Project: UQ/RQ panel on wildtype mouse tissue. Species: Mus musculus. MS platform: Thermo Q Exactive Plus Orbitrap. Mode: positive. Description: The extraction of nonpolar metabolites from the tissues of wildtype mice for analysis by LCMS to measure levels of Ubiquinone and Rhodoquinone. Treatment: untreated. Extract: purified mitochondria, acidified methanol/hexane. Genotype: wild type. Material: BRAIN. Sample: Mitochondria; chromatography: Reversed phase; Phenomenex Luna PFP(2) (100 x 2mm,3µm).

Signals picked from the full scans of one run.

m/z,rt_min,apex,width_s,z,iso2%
832.443,9.82,4.5e4,2,-,-
862.554,9.82,6.9e4,2,-,-
917.442,9.82,4.7e4,2,-,-
900.541,9.82,7.2e4,1,-,-
802.453,9.82,6.2e4,1,-,-
873.476,9.82,4.9e4,1,-,-
910.536,9.83,5.0e4,2,-,-
849.468,9.83,5.6e4,1,-,-
867.453,9.83,7.5e4,6,-,-
884.531,9.83,1.5e5,2,-,-
855.411,9.83,9.5e4,2,-,-
872.454,9.83,6.7e4,1,-,-
636.348,9.83,6.7e4,1,-,-
803.447,9.83,6.2e4,1,-,-
925.497,9.83,5.6e4,2,-,-
805.447,9.83,5.1e4,1,-,-
761.358,9.83,4.5e4,1,-,-
839.422,9.84,7.5e4,2,-,-
825.467,9.84,4.8e4,4,-,-
863.520,9.84,4.5e4,2,-,-
869.454,9.84,4.5e4,1,-,-
928.448,9.84,5.1e4,2,-,-
938.454,9.84,8.7e4,4,-,-
842.575,9.84,5.3e4,1,-,-
872.465,9.84,6.4e4,4,-,-
926.441,9.85,9.3e4,5,-,-
799.543,9.85,4.7e4,1,-,-
624.205,9.85,4.3e4,9,-,-
822.449,9.85,7.1e4,6,-,-
636.356,9.85,5.6e4,5,-,-
940.459,9.85,1.1e5,3,-,-
857.427,9.85,8.2e4,1,-,-
818.580,9.85,6.5e4,2,-,-
854.409,9.85,1.4e5,8,-,-
910.537,9.85,6.0e4,1,-,-
805.432,9.85,5.2e4,1,-,-
930.463,9.85,4.6e4,1,-,-
912.423,9.85,6.2e4,1,-,-
968.484,9.85,5.3e4,3,-,-
856.408,9.86,1.5e5,5,-,-
852.481,9.86,1.3e5,10,-,-
772.581,9.86,1.3e5,3,-,-
900.527,9.86,7.5e4,1,-,-
862.559,9.86,6.2e4,2,-,-
826.466,9.86,6.1e4,2,-,-
830.562,9.86,5.7e4,6,-,-
861.535,9.86,7.4e4,1,1,-
871.472,9.86,4.2e4,1,-,-
884.550,9.86,1.2e5,7,-,-
914.455,9.86,1.2e5,12,-,-
864.431,9.86,1.2e5,10,-,-
900.539,9.86,8.1e4,3,-,-
903.562,9.86,7.8e4,4,-,-
840.424,9.87,1.4e5,10,-,-
830.406,9.87,7.6e4,3,-,-
937.457,9.87,5.5e4,7,-,-
849.462,9.87,5.4e4,2,-,-
892.643,9.87,4.4e4,9,-,-
816.567,9.87,1.2e5,1,-,-
931.475,9.87,6.8e4,6,-,-
927.450,9.87,5.8e4,5,-,-
869.466,9.87,4.1e4,1,-,-
872.452,9.87,6.8e4,2,-,-
829.484,9.87,4.2e4,2,-,-
799.545,9.87,4.0e4,2,-,-
839.402,9.87,1.0e5,2,-,-
938.462,9.87,7.9e4,3,-,-
898.483,9.87,6.5e4,1,-,-
818.563,9.87,4.8e4,1,-,-
814.522,9.87,1.2e5,2,-,-
601.515,9.88,1.1e5,13,-,-
830.428,9.88,6.3e4,5,1,-
910.535,9.88,6.1e4,2,-,-
827.478,9.88,5.6e4,6,-,-
873.480,9.88,5.2e4,8,-,-
942.484,9.88,1.3e5,12,-,-
851.482,9.88,1.2e5,11,-,-
929.460,9.88,4.3e4,2,-,-
744.578,9.88,8.5e4,3,-,-
912.421,9.88,7.6e4,1,-,-
944.493,9.88,5.3e4,1,-,-
855.434,9.88,4.9e4,4,-,-
845.463,9.88,4.8e4,1,-,-
932.481,9.88,4.7e4,2,-,-
817.551,9.88,6.1e4,1,-,-
824.443,9.88,9.7e4,9,-,-
814.544,9.88,9.5e4,1,-,-
844.442,9.88,8.4e4,6,-,-
857.432,9.88,6.7e4,4,-,-
849.471,9.88,5.3e4,2,-,-
878.547,9.88,4.8e4,1,-,-
825.477,9.88,4.4e4,3,-,-
846.478,9.89,5.5e4,2,-,-
903.565,9.89,8.3e4,1,-,-
939.466,9.89,1.2e5,11,-,-
760.809,9.89,9.6e4,1,-,-
734.781,9.89,4.1e4,1,-,-
817.571,9.89,6.1e4,1,-,-
912.444,9.89,5.1e4,1,-,-
604.537,9.89,7.8e4,16,-,-
898.490,9.89,6.8e4,4,-,-
862.542,9.89,5.1e4,1,-,-
928.450,9.89,5.0e4,4,-,-
818.567,9.90,5.5e4,1,-,-
945.414,9.90,4.6e4,2,-,-
890.630,9.90,1.1e5,14,-,-
760.296,9.90,1.1e5,0,-,-
906.626,9.90,7.4e4,1,-,-
846.470,9.90,5.5e4,1,-,-
898.479,9.90,7.0e4,2,-,-
966.480,9.90,6.7e4,9,-,-
938.454,9.90,6.5e4,5,-,-
968.481,9.90,5.7e4,4,-,-
952.771,9.90,4.0e4,2,-,-
814.543,9.90,1.0e5,1,-,-
842.440,9.90,5.4e4,5,-,-
817.703,9.90,5.1e4,9,-,-
889.573,9.91,7.1e4,7,-,-
908.516,9.91,6.0e4,3,-,-
940.470,9.91,9.5e4,6,-,-
744.569,9.91,7.4e4,0,-,-
805.439,9.91,4.7e4,2,-,-
844.453,9.91,8.9e4,5,-,-
830.404,9.91,5.9e4,1,-,-
868.457,9.91,5.6e4,5,1,-
734.780,9.91,4.8e4,1,-,-
849.464,9.91,4.8e4,1,-,-
866.442,9.91,1.1e5,12,-,-
856.407,9.91,9.6e4,1,-,-
817.554,9.91,6.4e4,3,-,-
863.539,9.91,5.6e4,2,-,-
794.571,9.91,7.9e4,2,-,-
861.544,9.92,1.0e5,7,-,-
897.475,9.92,5.5e4,1,-,-
867.460,9.92,4.9e4,0,-,-
761.358,9.92,5.4e4,5,-,-
827.489,9.92,4.4e4,1,-,-
884.532,9.92,1.0e5,1,-,-
870.466,9.92,5.7e4,2,-,-
917.443,9.92,4.3e4,5,-,-
886.541,9.92,1.2e5,10,-,-
744.575,9.92,8.7e4,3,-,-
862.552,9.92,7.8e4,2,-,-
906.605,9.92,7.4e4,6,-,-
865.447,9.92,6.9e4,2,-,-
773.599,9.92,6.4e4,1,-,-
816.555,9.92,1.1e5,3,-,-
821.588,9.92,5.1e4,6,-,-
656.568,9.92,4.2e4,10,-,-
926.463,9.93,6.1e4,0,-,-
932.487,9.93,5.0e4,1,-,-
805.444,9.93,4.5e4,1,-,-
798.551,9.93,1.3e5,1,-,-
911.553,9.93,5.5e4,6,-,-
871.464,9.93,4.2e4,1,-,-
816.566,9.93,1.0e5,1,-,-
945.418,9.93,4.7e4,2,-,-
718.553,9.94,1.0e5,5,-,-
943.492,9.94,8.0e4,4,-,-
663.452,9.94,4.5e4,10,1,-
925.507,9.94,6.2e4,11,-,-
878.548,9.94,5.8e4,4,-,-
822.455,9.94,5.7e4,3,-,-
818.563,9.94,5.4e4,1,-,-
721.568,9.94,6.3e4,1,-,-
822.600,9.94,5.7e4,5,-,-
827.478,9.94,4.2e4,1,-,-
886.571,9.95,1.3e5,2,-,-
926.462,9.95,4.2e4,1,-,-
803.437,9.95,9.4e4,10,-,-
846.471,9.95,5.0e4,4,-,-
931.492,9.95,5.2e4,5,-,-
794.562,9.95,8.9e4,4,1,-
761.817,9.95,5.7e4,5,-,-
734.779,9.95,5.3e4,3,-,-
945.407,9.95,4.2e4,1,-,-
748.246,9.95,7.3e4,1,-,-
926.449,9.95,5.6e4,1,-,-
720.371,9.95,4.6e4,5,-,-
802.432,9.96,1.4e5,11,-,-
903.592,9.96,1.4e5,7,-,-
744.566,9.96,8.5e4,3,-,-
889.590,9.96,7.8e4,8,-,-
865.430,9.96,6.2e4,1,-,-
824.464,9.96,5.8e4,3,-,-
830.422,9.96,4.5e4,1,-,-
816.555,9.96,1.1e5,3,1,-
898.482,9.96,6.4e4,1,-,-
867.462,9.96,5.1e4,3,-,-
886.568,9.96,1.2e5,3,-,-
906.626,9.96,1.0e5,3,-,-
799.546,9.96,5.2e4,1,-,-
932.495,9.96,4.8e4,4,-,-
802.568,9.96,4.7e4,3,-,-
667.364,9.96,4.6e4,6,-,-
968.484,9.96,4.1e4,1,-,-
822.597,9.96,4.9e4,3,-,-
760.874,9.97,1.3e5,4,-,-
721.579,9.97,6.3e4,2,-,-
666.361,9.97,1.3e5,9,-,-
852.473,9.97,7.3e4,2,-,-
734.842,9.97,5.6e4,3,-,-
870.461,9.97,5.2e4,3,-,-
744.571,9.97,8.2e4,5,-,-
608.390,9.97,4.1e4,4,-,-
848.450,9.97,1.1e5,6,-,-
878.572,9.97,6.4e4,1,-,-
843.437,9.97,6.2e4,1,-,-
908.518,9.97,6.1e4,2,-,-
854.432,9.97,5.5e4,2,-,-
717.520,9.97,7.5e4,1,-,-
944.478,9.97,5.8e4,4,-,-
863.524,9.97,5.1e4,4,-,-
898.492,9.98,5.3e4,2,-,-
817.554,9.98,5.6e4,2,-,-
938.462,9.98,4.7e4,1,-,-
898.482,9.98,4.6e4,1,-,-
932.509,9.99,4.6e4,2,-,-
755.565,9.99,8.5e4,1,-,-
829.551,9.99,5.8e4,2,-,-
836.415,9.99,5.0e4,1,-,-
919.530,9.99,4.1e4,1,-,-
864.450,9.99,6.4e4,3,-,-
822.607,9.99,4.9e4,2,-,-
816.573,9.99,1.1e5,2,-,-
884.546,10.00,1.1e5,2,-,-
816.557,10.00,1.0e5,0,-,-
794.573,10.00,9.8e4,3,-,-
863.544,10.00,5.4e4,1,-,-
914.443,10.01,6.0e4,2,-,-
782.272,10.01,5.1e4,5,-,-
912.445,10.01,6.7e4,9,-,-
829.566,10.01,1.6e5,4,-,-
861.525,10.01,1.4e5,6,-,-
842.568,10.01,1.1e5,3,1,-
870.426,10.01,8.3e4,3,-,-
968.561,10.01,7.7e4,1,-,-
883.528,10.01,1.3e5,16,-,-
920.562,10.01,1.2e5,3,-,-
916.480,10.02,4.6e4,3,-,-
944.574,10.02,9.2e4,2,-,-
770.059,10.02,8.5e4,2,-,-
795.579,10.02,8.1e4,2,-,-
852.584,10.02,8.1e4,2,-,-
966.541,10.02,6.3e4,2,-,-
901.554,10.02,4.9e4,3,-,-
784.070,10.02,4.2e4,2,-,-
902.489,10.02,1.4e5,1,-,-
856.570,10.02,1.3e5,3,-,-
929.493,10.02,1.3e5,3,1,-
862.542,10.02,1.3e5,6,-,-
854.586,10.02,1.1e5,4,-,-
928.462,10.02,9.1e4,3,-,-
878.576,10.02,8.7e4,2,-,-
826.568,10.02,7.1e4,1,-,-
939.450,10.02,6.7e4,2,-,-
931.525,10.02,1.6e5,4,1,-
783.051,10.02,1.2e5,1,-,-
922.722,10.02,9.0e4,4,1,-
946.593,10.02,8.9e4,2,-,-
938.443,10.02,4.9e4,3,-,-
986.518,10.02,4.5e4,2,-,-
867.545,10.02,4.4e4,3,-,-
816.557,10.03,1.1e5,22,-,-
940.527,10.03,1.0e5,2,-,-
871.448,10.03,5.0e4,4,-,-
947.569,10.03,4.6e4,1,-,-
906.507,10.03,4.3e4,1,-,-
632.317,10.03,4.0e4,4,1,-
980.439,10.03,4.0e4,2,-,-
933.547,10.03,8.5e4,3,-,-
906.603,10.03,7.6e4,2,-,-
879.473,10.03,4.6e4,1,-,-
927.506,10.03,4.3e4,2,-,-
884.539,10.03,1.3e5,8,-,-
794.580,10.03,9.0e4,5,-,-
872.531,10.03,6.6e4,1,1,-
815.540,10.03,6.5e4,6,-,-
970.465,10.03,5.0e4,2,1,-
954.478,10.03,4.5e4,1,1,-
900.550,10.03,8.9e4,24,-,-
890.653,10.03,6.9e4,1,-,-
855.567,10.03,4.7e4,2,-,-
803.579,10.04,1.1e5,3,-,-
863.547,10.04,6.7e4,2,-,-
861.519,10.04,1.3e5,12,-,-
934.542,10.04,9.2e4,2,-,-
930.513,10.04,4.9e4,1,-,-
870.418,10.04,6.1e4,1,-,-
797.085,10.04,4.2e4,2,-,-
857.578,10.04,4.4e4,1,-,-
795.573,10.04,4.5e4,2,-,-
890.628,10.05,9.2e4,11,-,-
636.345,10.05,7.2e4,1,-,-
934.526,10.05,8.7e4,2,1,-
760.874,10.05,1.0e5,2,-,-
844.536,10.05,8.0e4,3,-,-
803.433,10.05,7.0e4,1,-,-
821.540,10.05,5.4e4,2,-,-
914.462,10.05,5.3e4,3,-,-
940.493,10.05,4.8e4,1,-,-
802.598,10.06,1.0e5,1,-,-
878.568,10.06,7.8e4,3,-,-
863.538,10.06,6.1e4,1,-,-
942.492,10.06,5.1e4,1,-,-
849.559,10.06,4.7e4,2,-,-
795.583,10.06,4.7e4,1,-,-
848.571,10.06,1.3e5,2,-,-
896.475,10.06,8.9e4,5,-,-
802.457,10.06,1.2e5,2,-,-
818.552,10.06,1.2e5,1,-,-
846.539,10.06,9.3e4,2,1,-
734.353,10.06,5.1e4,1,-,-
803.573,10.06,4.9e4,2,-,-
828.541,10.06,1.6e5,2,1,-
826.580,10.06,1.4e5,3,1,-
925.515,10.06,1.1e5,4,1,24
897.483,10.06,1.0e5,4,1,-
923.501,10.06,6.5e4,3,1,-
898.478,10.06,6.5e4,2,-,-
793.563,10.06,1.4e5,2,-,-
836.415,10.06,4.7e4,2,-,-
636.347,10.07,8.2e4,8,1,-
891.635,10.07,5.9e4,11,-,-
845.520,10.07,4.5e4,2,-,-
802.432,10.07,1.2e5,10,-,-
818.568,10.07,8.3e4,5,-,-
802.575,10.08,6.6e4,1,-,-
901.541,10.08,5.5e4,4,-,-
870.446,10.08,4.2e4,2,-,-
803.440,10.08,9.1e4,6,-,-
819.646,10.08,8.5e4,2,-,-
918.535,10.08,5.3e4,3,-,-
931.505,10.08,4.4e4,3,-,-
760.875,10.08,1.3e5,1,-,-
893.460,10.08,7.2e4,6,-,-
852.499,10.08,4.8e4,5,-,-
932.500,10.08,4.5e4,2,-,-
802.590,10.09,6.0e4,1,-,-
911.555,10.09,7.4e4,10,-,-
773.546,10.09,7.0e4,1,-,-
866.440,10.09,6.9e4,3,-,-
734.353,10.09,4.7e4,1,-,-
940.474,10.09,4.0e4,3,-,-
795.580,10.10,4.5e4,1,-,-
878.552,10.10,5.9e4,1,-,-
708.541,10.10,5.0e4,3,-,-
914.466,10.10,5.2e4,2,-,-
761.818,10.10,4.2e4,3,-,-
939.464,10.10,6.3e4,12,-,-
870.463,10.11,4.3e4,2,-,-
866.462,10.11,5.4e4,9,1,-
942.486,10.11,6.0e4,4,-,-
928.599,10.11,4.3e4,2,-,-
820.597,10.12,1.2e5,3,-,-
892.470,10.12,1.0e5,15,-,-
744.579,10.12,8.4e4,4,-,-
850.490,10.12,6.8e4,1,-,-
878.565,10.12,6.7e4,3,-,-
864.452,10.12,4.7e4,6,-,-
940.464,10.12,6.2e4,1,-,-
849.468,10.12,4.9e4,2,-,-
633.521,10.12,9.9e4,37,-,-
844.479,10.12,4.8e4,2,-,-
817.701,10.13,5.0e4,10,-,-
721.570,10.13,7.4e4,3,-,-
761.818,10.14,5.1e4,2,-,-
816.707,10.14,1.4e5,4,-,-
848.444,10.14,7.0e4,1,1,-
844.535,10.14,5.1e4,1,-,-
940.474,10.14,4.4e4,3,-,-
795.572,10.14,4.2e4,5,-,-
850.491,10.15,7.1e4,1,-,-
734.780,10.15,5.4e4,19,-,-
898.500,10.15,4.7e4,1,-,-
815.554,10.15,4.1e4,1,-,-
814.668,10.16,1.5e5,22,-,-
773.578,10.16,7.4e4,4,-,-
848.465,10.16,5.7e4,1,1,-
802.572,10.16,5.0e4,5,-,-
910.538,10.16,7.7e4,1,-,-
817.555,10.16,6.6e4,16,-,-
907.506,10.16,8.8e4,4,-,-
850.463,10.16,7.8e4,2,-,-
856.513,10.16,6.6e4,3,-,-
803.437,10.16,5.6e4,1,-,-
913.453,10.17,4.8e4,8,-,-
816.701,10.17,1.5e5,2,-,-
829.550,10.17,4.6e4,1,-,-
818.575,10.17,7.2e4,1,-,-
822.594,10.17,5.9e4,10,-,-
901.538,10.17,5.2e4,12,-,-
878.547,10.18,5.1e4,1,-,-
853.489,10.18,4.2e4,1,-,-
889.582,10.18,8.0e4,6,-,-
831.583,10.18,5.7e4,2,-,-
931.491,10.18,5.1e4,2,1,-
852.502,10.18,5.0e4,1,-,-
886.559,10.18,1.5e5,58,-,-
848.446,10.18,5.7e4,1,-,-
